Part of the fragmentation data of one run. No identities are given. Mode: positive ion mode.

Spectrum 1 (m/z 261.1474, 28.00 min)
#m/z;Abundance
151.0896;8
159.1835;7
163.2142;9
187.1578;12
191.1035;6
200.2382;8
201.2029;32
202.0990;8
203.1849;12
208.1342;8
215.2651;21
216.1418;8
225.1523;12
233.2342;15
234.2646;8
243.1974;100
244.1385;25
244.8021;8

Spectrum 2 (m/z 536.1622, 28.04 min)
#m/z;Abundance
100.1117;2
147.0649;4
149.0441;59
167.0546;12
221.0833;11
223.0623;10
225.0422;5
239.0934;6
281.0498;77
299.0603;100
326.9642;6
341.0160;10
344.9747;28
355.0679;2
359.0266;14
415.0346;37
417.8555;10
476.8695;6

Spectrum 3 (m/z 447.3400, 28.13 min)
#m/z;Abundance
85.0884;16
99.1112;16
141.1088;55
149.0169;10
289.1022;100
307.1919;39
335.3625;6
343.0174;6
359.2551;3
384.4035;7
387.4694;4
389.3162;7
402.1443;5
403.2785;3
411.4047;4
429.4498;31
430.4423;14
431.1156;95

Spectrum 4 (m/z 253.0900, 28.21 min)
#m/z;Abundance
111.0895;6
123.0590;4
125.1443;4
133.0195;3
137.0949;3
165.1159;3
169.0332;7
175.0864;3
179.1265;3
193.1204;17
195.0096;63
197.1376;15
207.1991;8
209.2245;5
210.9575;56
217.1840;19
235.1415;100
236.1785;5

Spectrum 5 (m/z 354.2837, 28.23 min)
#m/z;Abundance
103.0427;100
119.0898;1
163.1429;1
175.0504;74
267.0417;4
294.1991;1
309.1851;4
318.2581;1
336.3753;10
337.1910;34

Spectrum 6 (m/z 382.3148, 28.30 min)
#m/z;Abundance
103.0529;100
151.1812;2
175.0697;53
178.2239;2
194.1541;3
283.1081;5
294.2020;4
319.2418;6
322.2477;8
323.2011;6
324.1594;2
337.3000;23
341.2733;4
346.4275;5
347.4205;5
352.9929;2
364.3013;48
365.2636;15

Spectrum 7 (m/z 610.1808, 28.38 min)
#m/z;Abundance
149.0442;17
167.0547;3
184.0721;2
221.0832;30
225.0409;3
239.0936;16
266.9977;5
268.9762;2
281.0499;17
283.2605;2
285.0082;36
299.0603;22
326.9620;2
344.9751;7
355.0681;100
400.9825;13
415.0350;9
418.9934;7

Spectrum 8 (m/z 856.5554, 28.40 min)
#m/z;Abundance
104.1064;2
124.9370;2
124.9992;7
151.9733;1
184.0723;100
227.0566;1
232.9187;1
235.0074;2
286.8346;1
305.9789;8
332.1353;1
461.7181;1
463.2157;2
465.2332;11
485.2002;14
769.4697;24

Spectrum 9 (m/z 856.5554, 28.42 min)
#m/z;Abundance
184.0918;11
305.9751;8
616.4893;2
670.9767;2
671.7092;44
672.5730;3
715.6943;3
751.6450;4
769.5537;100
770.4825;6
771.5746;2
796.3774;3
797.5682;4
806.4958;3
820.6212;5
824.6389;2
838.6274;56
839.6416;3

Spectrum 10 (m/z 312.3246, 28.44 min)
#m/z;Abundance
109.0896;5
110.0669;5
150.1728;5
183.0372;6
214.1559;9
249.2931;5
252.2604;17
253.2626;7
255.2549;6
267.1237;34
268.2709;7
276.1888;12
277.1500;8
279.9478;5
284.1919;29
294.1727;100
295.1971;40
312.3228;59

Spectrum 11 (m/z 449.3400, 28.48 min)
#m/z;Abundance
141.0263;6
249.2261;6
290.3267;7
309.3086;7
329.2376;7
361.3494;6
368.3766;8
373.3124;6
386.2396;8
387.3881;6
389.3680;13
403.3675;8
404.3952;21
413.4088;8
417.2242;7
431.4374;100
432.2966;14
433.1898;33

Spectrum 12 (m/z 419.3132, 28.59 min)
#m/z;Abundance
127.0437;53
149.0003;20
166.9791;4
265.2771;15
275.0900;100
289.1564;6
293.1312;38
303.2130;6
331.2701;8
356.3138;5
359.3260;7
361.1398;5
363.3872;6
373.3236;3
374.3354;13
377.3574;3
401.3221;49
401.9938;10

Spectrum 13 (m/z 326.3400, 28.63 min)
#m/z;Abundance
163.0331;9
174.9399;8
178.9729;7
182.9258;4
238.1990;5
250.3143;5
250.9732;100
251.9181;9
253.1859;4
263.1252;6
266.2020;11
267.3357;9
268.1702;7
281.2301;16
284.2859;18
290.2760;10
308.2495;55
309.2118;27

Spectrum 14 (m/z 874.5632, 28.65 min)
#m/z;Abundance
524.4089;6
561.5503;5
575.6941;10
601.6249;8
671.7602;6
689.7136;100
776.5602;6
787.5732;16
793.2334;5
800.6021;9
806.5437;7
814.4418;5
815.5990;12
830.5448;6
838.2167;9
842.7455;8
856.5856;61
857.5470;7

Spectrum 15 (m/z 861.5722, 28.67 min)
#m/z;Abundance
213.0764;3
219.1404;5
486.2112;5
498.3153;10
552.5431;2
592.2501;100
593.1144;3
643.3975;3
648.3522;17
675.5127;4
676.6592;15
770.6073;4
774.5747;7
787.6292;5
801.9648;3
802.6517;3
825.5522;5
843.7008;11

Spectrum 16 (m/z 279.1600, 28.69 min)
#m/z;Abundance
123.1480;3
128.9747;2
148.9668;21
153.1323;2
163.0757;4
165.1522;2
167.0032;15
187.1770;2
204.9747;100
221.1783;2
223.0804;2
224.0198;1
233.1403;3
233.9367;2
243.1767;7
251.1613;2
261.2250;33
262.2024;2

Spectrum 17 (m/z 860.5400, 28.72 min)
#m/z;Abundance
208.0324;6
575.9739;4
653.5954;8
657.6829;4
674.7806;5
675.6108;100
693.6370;3
719.7776;9
762.6729;8
764.2941;5
773.0477;5
773.6927;39
797.8766;7
801.6417;22
817.5642;5
824.6395;14
842.7363;62
843.7944;12

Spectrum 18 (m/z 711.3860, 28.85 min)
#m/z;Abundance
389.4274;6
405.4648;5
455.3912;4
526.5817;8
547.3519;5
569.4849;4
581.4380;5
584.5447;7
587.5637;9
613.6038;16
630.5095;7
648.5391;13
653.4923;100
655.4741;4
666.5034;14
683.8888;6
692.9250;4
693.5756;35

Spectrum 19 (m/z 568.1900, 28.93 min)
#m/z;Abundance
184.1458;4
227.1304;3
239.1585;5
311.2695;4
371.0150;39
463.2397;7
481.2852;8
487.5538;8
503.2193;5
505.4864;26
507.8386;8
519.1525;100
523.4452;47
524.3378;5
532.4517;3
549.7294;6
550.5473;24
551.5089;15

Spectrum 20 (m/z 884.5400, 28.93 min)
#m/z;Abundance
184.0723;72
215.9517;7
226.2349;6
264.7489;5
310.3688;6
322.2635;7
346.4126;6
395.2042;8
513.2348;11
586.6752;6
706.3701;7
797.5007;100

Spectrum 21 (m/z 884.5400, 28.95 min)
#m/z;Abundance
600.4933;8
624.6290;5
690.9254;7
699.7321;45
752.7124;6
754.7852;5
761.5326;5
768.4178;9
797.5385;100
798.3513;11
810.3876;8
824.3942;7
839.6666;5
848.6418;24
849.6226;8
852.5763;12
866.4889;74
867.4694;6

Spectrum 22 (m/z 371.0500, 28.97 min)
#m/z;Abundance
111.0483;3
128.9897;16
147.0088;13
194.9940;9
241.0802;18
259.1578;53
268.7827;3
283.0442;3
294.9749;5
311.1537;10
312.2999;2
313.0092;2
325.3054;3
328.9924;38
343.3291;2
352.4270;3
353.1545;10
355.0598;100

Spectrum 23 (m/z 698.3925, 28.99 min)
#m/z;Abundance
184.0966;17
335.2934;19
369.1599;33
442.4232;22
484.4209;15
513.5214;17
557.5205;100
574.6329;29
600.6992;55
617.3713;42
635.5784;19
639.8248;15
640.5401;14
653.4688;90
662.6449;15
663.7313;14
680.5439;90
681.4100;44

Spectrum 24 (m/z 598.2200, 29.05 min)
#m/z;Abundance
283.0882;2
357.1172;4
371.1565;11
372.0837;9
373.1087;31
447.2547;2
504.1067;2
505.1218;8
519.5149;2
520.2696;9
521.1519;100
522.1401;3
535.5163;4
540.4480;2
553.4295;2
579.7009;3
580.5731;3
581.4868;2

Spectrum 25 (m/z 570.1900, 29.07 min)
#m/z;Abundance
311.3212;6
371.1704;12
372.1465;6
373.1271;18
385.2610;7
465.2436;12
471.3372;6
482.2944;5
483.2890;13
489.3539;5
507.3868;15
512.5370;5
521.0604;100
524.5433;8
525.4177;15
551.7070;20
552.4276;31
553.5073;30

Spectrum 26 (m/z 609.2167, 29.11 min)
#m/z;Abundance
194.9945;12
283.2315;11
355.1688;13
467.4170;20
496.4838;14
499.5421;11
509.7588;12
511.4433;29
528.5626;12
545.5353;11
550.1862;12
551.4363;31
563.4799;21
564.4893;12
573.3505;26
590.5300;48
591.4931;100
592.4994;41

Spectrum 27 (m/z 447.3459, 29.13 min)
#m/z;Abundance
117.0095;100
123.1164;2
147.0197;25
147.1160;11
149.0224;12
165.0299;7
189.0298;17
241.0611;5
245.0927;15
255.0768;6
259.0116;33
335.0420;12
343.0161;4
360.0234;2
361.0251;6
361.0950;11
391.1046;39
417.1586;10

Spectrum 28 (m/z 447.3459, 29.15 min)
#m/z;Abundance
99.1105;10
141.0401;53
148.9695;7
245.0643;5
287.2457;3
289.0498;80
307.1589;33
342.9684;3
384.2990;2
387.3016;2
389.2155;3
391.0823;100
401.4923;3
402.3132;3
417.0876;4
429.3043;22
430.1580;9
431.0655;81

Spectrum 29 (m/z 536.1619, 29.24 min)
#m/z;Abundance
104.1067;3
147.0647;4
149.0441;61
167.0544;14
221.0830;12
223.0623;10
225.0413;5
239.0936;6
281.0498;73
299.0603;100
326.9645;7
341.0163;10
344.9747;25
355.0672;2
359.0268;14
415.0345;37
417.8553;7
476.8689;6

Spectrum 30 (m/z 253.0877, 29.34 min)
#m/z;Abundance
123.1259;8
133.1250;5
165.1627;4
169.1577;15
175.0630;7
193.0273;22
194.2081;3
195.0467;92
195.8845;6
197.1027;12
207.1285;21
210.1581;4
210.9966;100
211.7652;8
217.1393;20
225.2083;3
235.1716;100
236.2700;10

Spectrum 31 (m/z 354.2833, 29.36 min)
#m/z;Abundance
103.0788;100
175.0731;67
266.9811;7
309.2259;4
318.3521;1
337.2628;34

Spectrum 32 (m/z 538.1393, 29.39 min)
#m/z;Abundance
221.1574;1
281.0680;7
282.0161;4
283.1333;10
299.0319;1
419.9559;3
433.4039;2
440.5089;1
475.4656;8
478.9158;8
480.2286;2
493.3354;11
494.3075;2
503.5126;2
505.1368;40
519.4606;4
521.0803;100
522.0292;3

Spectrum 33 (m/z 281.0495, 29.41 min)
#m/z;Abundance
109.1007;1
137.0820;1
179.0914;1
221.1387;2
225.0659;1
265.0183;12
266.9972;3
281.0499;100

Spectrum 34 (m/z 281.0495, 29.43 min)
#m/z;Abundance
104.9984;6
111.1040;4
137.1317;5
151.1383;5
157.0500;3
167.0655;4
169.2209;3
179.2157;6
197.2092;4
199.2046;3
207.1219;6
221.2313;58
223.2251;9
235.2867;12
245.2896;22
262.1980;4
263.2097;100
264.2537;10

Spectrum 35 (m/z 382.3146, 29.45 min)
#m/z;Abundance
103.0193;100
175.0655;56
231.1418;3
283.0380;3
292.2885;2
319.1876;5
322.2135;8
323.2609;6
324.2063;5
325.1917;2
336.3770;3
337.2643;26
338.1059;3
340.2001;3
347.2082;3
348.4190;2
364.2659;44
365.2601;11

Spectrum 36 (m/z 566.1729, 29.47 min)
#m/z;Abundance
104.1066;41
114.9117;4
178.0389;3
179.8802;4
184.0723;100
228.8895;4
237.0166;3
374.8990;4
380.7938;4
526.8103;4
534.3839;4
548.4066;9

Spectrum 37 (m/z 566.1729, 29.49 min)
#m/z;Abundance
184.0997;8
281.0315;6
298.8475;7
336.1700;3
371.1502;3
372.1835;10
435.4587;3
459.2523;3
463.9600;3
468.3850;6
478.4707;3
503.3524;10
506.3380;5
521.1120;38
530.3915;3
547.6116;7
548.4718;100
549.3956;12

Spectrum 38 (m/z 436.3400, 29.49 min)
#m/z;Abundance
90.0998;5
98.9837;22
100.1117;100
104.8722;5
149.0226;64
156.1523;5
166.9986;6
167.0339;7
185.9828;5
199.9607;5
209.1969;5
225.2121;6
251.0478;6
282.3219;5

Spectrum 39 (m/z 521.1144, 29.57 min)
#m/z;Abundance
222.9636;29
281.0377;63
283.1364;7
297.0504;18
299.0796;17
366.3994;19
367.4474;5
423.3907;6
457.1206;9
461.3599;23
463.2640;8
475.3723;25
476.5053;12
485.5244;7
502.4337;75
503.3933;100
504.4224;14
505.1891;14

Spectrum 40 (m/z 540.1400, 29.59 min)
#m/z;Abundance
283.0495;9
285.1765;5
410.2116;5
437.4449;6
459.3347;11
461.3320;5
477.4120;48
479.3000;15
480.4092;5
482.4061;9
494.4983;10
495.3584;60
504.2908;5
505.9245;13
507.1481;31
521.6755;16
522.6359;39
523.3738;100

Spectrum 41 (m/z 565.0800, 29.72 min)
#m/z;Abundance
285.2298;4
309.3263;4
347.2096;4
355.1261;5
371.0379;100
391.1038;5
422.3227;4
458.9728;4
465.5373;4
467.5581;4
490.4543;4
519.6075;4
520.5148;5
529.4188;5
542.0139;3
546.6150;24
547.5145;40
548.4699;14

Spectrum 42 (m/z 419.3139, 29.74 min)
#m/z;Abundance
85.0943;13
127.0300;58
148.9482;11
167.0768;4
265.2710;8
274.1577;4
275.1239;100
289.1764;3
293.2011;34
295.2509;3
356.2130;5
359.1184;6
361.2688;3
363.2295;7
374.2439;7
383.3369;7
401.2763;22
402.1587;4

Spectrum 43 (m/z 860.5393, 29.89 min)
#m/z;Abundance
120.9655;13
136.0666;7
149.1233;6
184.0724;100
207.9967;82
223.9982;6
250.9808;6
281.2072;6
325.9139;5
653.5422;15
675.5230;19
685.9191;6
770.2316;7
773.5024;23

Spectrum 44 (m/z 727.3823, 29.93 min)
#m/z;Abundance
375.3039;2
453.2798;2
513.3416;2
573.5374;2
586.5027;2
607.5927;7
629.5763;38
630.6019;2
651.4388;1
653.3842;7
654.3679;49
655.4622;2
667.6644;3
669.3679;100
670.0776;4
671.8519;2
682.5220;2
709.6088;6

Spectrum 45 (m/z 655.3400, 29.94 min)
#m/z;Abundance
117.0094;98
147.0198;21
189.0301;25
245.0917;35
246.0956;33
324.1791;22
353.1860;37
354.1891;61
355.1918;53
384.1988;30
385.2024;28
391.1056;32
392.1088;56
393.1099;41
447.1670;34
448.1707;89
449.1730;97
655.3375;100

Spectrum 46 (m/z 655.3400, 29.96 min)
#m/z;Abundance
353.1895;5
354.2775;9
355.2274;4
371.2317;4
384.2404;3
385.2324;4
391.0553;12
392.0724;21
393.1687;16
403.2623;3
419.1896;4
447.1550;38
448.1510;95
449.1682;100
599.2822;6
625.3912;3
637.4694;4
638.4551;4

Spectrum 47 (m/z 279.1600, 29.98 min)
#m/z;Abundance
123.0865;2
137.1470;2
148.9534;26
155.1072;2
167.0295;9
169.1363;2
204.9926;100
205.7643;2
219.1367;3
221.2127;4
223.2098;3
233.0923;4
235.2467;3
237.1525;4
243.1571;11
251.2061;2
261.1688;30
262.0618;4

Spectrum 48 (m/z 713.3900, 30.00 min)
#m/z;Abundance
443.3793;7
518.5053;7
553.3843;7
572.3983;14
589.6438;14
615.6160;46
632.9166;7
639.4047;6
650.5842;15
653.5479;7
654.5250;24
655.3422;100
669.3467;9
670.6918;6
677.5278;6
695.2584;41
696.1836;6
707.6121;8

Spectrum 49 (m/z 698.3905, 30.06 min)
#m/z;Abundance
184.0648;18
295.2179;28
383.3690;17
393.3961;15
557.5345;39
563.6279;12
574.6560;16
599.8416;14
600.6428;75
635.4728;22
638.2452;16
639.3372;15
653.1718;18
654.1212;14
663.6324;15
679.8257;14
680.6541;100
681.5740;36

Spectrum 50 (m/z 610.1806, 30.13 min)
#m/z;Abundance
149.0440;46
167.0547;10
184.0724;6
221.0830;54
225.0416;7
239.0934;26
266.9973;13
268.9767;7
281.0497;34
285.0081;100
299.0601;44
339.0360;4
344.9744;15
355.0680;91
359.0272;4
400.9828;27
415.0364;5
418.9934;13

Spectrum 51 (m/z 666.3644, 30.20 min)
#m/z;Abundance
213.1626;1
215.1420;3
223.0506;4
243.1734;1
271.2045;8
279.1133;9
335.1754;10
433.1519;6
453.1207;9
509.1827;41
565.2454;13
621.3077;100

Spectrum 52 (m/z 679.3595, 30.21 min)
#m/z;Abundance
349.1341;16
494.4252;15
506.3517;13
545.0462;24
573.4250;15
587.4908;17
597.3720;15
605.5494;49
606.4213;87
607.3773;15
619.4748;36
620.4133;17
621.3401;39
622.7032;32
643.4262;16
660.4650;37
661.5392;100
662.5186;34

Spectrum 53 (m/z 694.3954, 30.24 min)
#m/z;Abundance
505.1412;7
509.3126;19
535.6436;6
550.5224;9
551.6144;33
553.3246;7
579.4691;7
592.4227;6
621.3032;100
622.3466;10
631.6122;15
634.5272;8
649.6120;20
659.5497;11
660.6616;6
675.7090;22
676.5391;38
677.4180;14

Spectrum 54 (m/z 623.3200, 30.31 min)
#m/z;Abundance
147.1164;14
148.1197;8
189.1632;4
223.0511;3
239.0461;4
244.9968;13
245.9999;3
295.1085;5
296.1121;4
321.0283;5
322.0316;3
377.0905;10
378.0939;10
433.1527;45
434.1562;72
435.1587;22
566.2491;3
623.3144;100

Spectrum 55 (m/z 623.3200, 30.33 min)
#m/z;Abundance
279.2011;5
295.2148;5
296.2139;4
321.1408;6
351.2853;5
352.2897;6
377.1975;13
378.2074;12
433.3487;76
434.2618;100
435.2157;14
453.2450;5
454.2527;8
509.3105;6
510.3109;19
511.3094;4
566.3780;28
567.3503;10

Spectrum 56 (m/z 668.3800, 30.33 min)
#m/z;Abundance
223.0498;2
271.2010;2
272.2054;3
279.1112;2
280.1164;4
281.1168;2
335.1734;3
336.1795;4
337.1805;2
434.1522;4
435.1548;3
455.1277;3
510.1852;17
511.1884;24
566.2412;2
567.2506;9
622.3119;11
623.3131;100

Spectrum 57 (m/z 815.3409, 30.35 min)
#m/z;Abundance
104.1067;1
116.9675;16
124.9991;3
184.0723;100
185.0759;4
195.0349;39
207.9967;2
630.5496;5
685.2276;5

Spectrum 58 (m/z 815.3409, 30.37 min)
#m/z;Abundance
184.0497;26
194.9726;100
628.6428;2
629.6259;35
630.6239;74
631.8514;2
634.5787;4
643.6002;2
673.7914;4
674.5405;14
675.5308;10
685.4713;2
717.7772;2
770.2502;4
771.4277;9
779.6763;2
796.6859;16
797.6467;15

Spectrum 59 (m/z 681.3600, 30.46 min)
#m/z;Abundance
262.3016;4
263.1544;3
397.2892;3
496.4182;4
500.5560;4
518.5563;4
519.3799;3
566.4253;3
621.2952;31
622.3777;100
623.9483;6
625.4347;9
635.5342;7
636.5230;3
639.4869;8
646.4819;4
662.6599;7
663.6378;15

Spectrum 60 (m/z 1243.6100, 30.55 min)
#m/z;Abundance
284.1543;2
412.3883;2
453.0298;1
566.4501;3
621.4910;31
622.4235;100
623.3922;53
717.6182;2
863.7950;2
958.3220;5
987.1207;8
1043.7429;5
1053.5822;2
1083.4379;3
1156.5787;3
1171.4869;1
1185.7653;7
1224.8918;3

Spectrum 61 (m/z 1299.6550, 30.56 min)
#m/z;Abundance
585.6106;18
662.1543;16
679.4739;26
791.5681;18
897.6951;39
970.6937;27
978.8434;31
985.8225;20
1096.1753;16
1117.4913;20
1123.0814;24
1132.3378;25
1191.4088;46
1206.1631;17
1243.5824;100
1263.7863;40
1281.7224;98
1282.8197;18

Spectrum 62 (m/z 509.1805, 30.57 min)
#m/z;Abundance
205.2115;1
223.1991;29
241.1980;3
279.2617;18
297.2728;4
397.2427;13
453.2202;100
454.0385;19

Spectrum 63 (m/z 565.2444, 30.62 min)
#m/z;Abundance
159.0101;1
215.0740;4
241.2154;3
243.1024;1
271.1726;10
279.0781;6
335.1587;17
377.0692;1
453.1284;7
509.2036;100
509.8699;4

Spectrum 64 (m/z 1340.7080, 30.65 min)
#m/z;Abundance
703.4768;6
719.3668;85
720.3782;100
721.2791;5
757.7731;6
834.5715;4
866.5741;4
895.7323;5
972.5514;7
1125.4045;6
1129.9241;10
1135.5148;7
1152.4199;5
1269.5813;6
1296.7374;6
1302.9891;4
1304.7473;9
1307.7799;15

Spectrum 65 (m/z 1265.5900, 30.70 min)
#m/z;Abundance
643.3942;57
644.3762;100
645.3340;53
646.0281;6

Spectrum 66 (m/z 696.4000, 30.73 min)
#m/z;Abundance
392.2528;13
464.3175;9
510.5178;9
511.5579;50
597.5579;12
598.5594;20
609.3799;9
621.4081;100
622.4365;34
623.5824;44
633.5515;23
638.3035;9
640.5349;11
651.3816;17
654.3665;9
677.9677;15
678.6252;54
679.5791;21

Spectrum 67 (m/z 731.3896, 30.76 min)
#m/z;Abundance
184.0060;100
367.2794;11
392.3130;12
471.2300;9
481.4007;39
590.6410;14
615.4685;10
621.4487;15
633.6302;86
646.4661;10
654.3677;9
671.5499;12
672.4768;10
675.4272;15
686.4883;11
712.6360;11
713.6295;38
714.4348;14

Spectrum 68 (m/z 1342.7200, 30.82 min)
#m/z;Abundance
635.8206;12
687.7607;14
695.5605;11
706.2881;22
720.4591;40
722.4185;100
860.4410;17
890.6676;12
958.1893;16
1013.7167;24
1035.9480;11
1081.0482;16
1196.8488;10
1216.8931;11
1255.8938;16
1268.7532;12
1325.1282;11
1337.2299;25

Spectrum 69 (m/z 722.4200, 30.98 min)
#m/z;Abundance
100.1118;100
101.1150;35
103.1085;2
175.1766;2
184.0723;32
185.0768;3
186.7813;2
302.0861;2
325.2272;2
357.9259;3
557.0377;2
623.3173;6
703.6874;2

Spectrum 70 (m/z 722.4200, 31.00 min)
#m/z;Abundance
184.0808;21
537.5869;16
579.6230;20
581.5619;12
598.5623;13
601.5067;14
607.6779;26
621.1835;21
622.4427;49
623.4304;100
624.5022;22
659.6062;12
661.8734;16
663.9001;13
664.5944;19
677.5994;24
704.5223;91
705.5579;75

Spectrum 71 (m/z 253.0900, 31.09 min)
#m/z;Abundance
147.0857;3
149.1923;4
151.1620;7
165.1453;3
169.0143;13
177.2121;3
189.2350;6
193.1271;21
195.0529;65
196.0584;5
197.1555;16
208.2586;4
211.0145;76
211.8438;4
217.2003;19
225.1601;4
235.1691;100
236.1109;8

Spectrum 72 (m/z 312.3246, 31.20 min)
#m/z;Abundance
166.1542;10
183.0728;24
189.0901;7
234.1388;7
239.2696;6
252.1653;14
253.0946;11
255.1994;7
256.2045;12
266.1692;8
267.1481;54
269.9617;8
271.3153;8
276.3061;15
277.2033;12
284.2531;23
294.1902;100
295.1721;32

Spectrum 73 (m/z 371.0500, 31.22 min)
#m/z;Abundance
128.9833;15
147.0153;14
195.0817;18
237.0526;2
241.1284;20
259.1524;52
268.2990;3
269.0693;3
283.1236;4
294.9618;9
311.1359;8
325.1624;3
326.3783;3
328.1899;3
329.0184;83
352.2811;3
353.1523;26
355.0638;100

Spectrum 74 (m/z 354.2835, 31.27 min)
#m/z;Abundance
103.0520;100
175.0795;79
267.0334;4
318.3261;1
319.3334;1
335.6874;1
337.2740;32

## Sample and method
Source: Mus musculus
Instrument: LTQ Orbitrap Velos
Study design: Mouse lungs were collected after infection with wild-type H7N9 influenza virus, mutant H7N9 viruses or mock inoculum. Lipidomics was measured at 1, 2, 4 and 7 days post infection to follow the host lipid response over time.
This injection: method: lipidomics LC-MS/MS positive mode, LTQ Orbitrap Velos; time: 4 days; material: lung
Project: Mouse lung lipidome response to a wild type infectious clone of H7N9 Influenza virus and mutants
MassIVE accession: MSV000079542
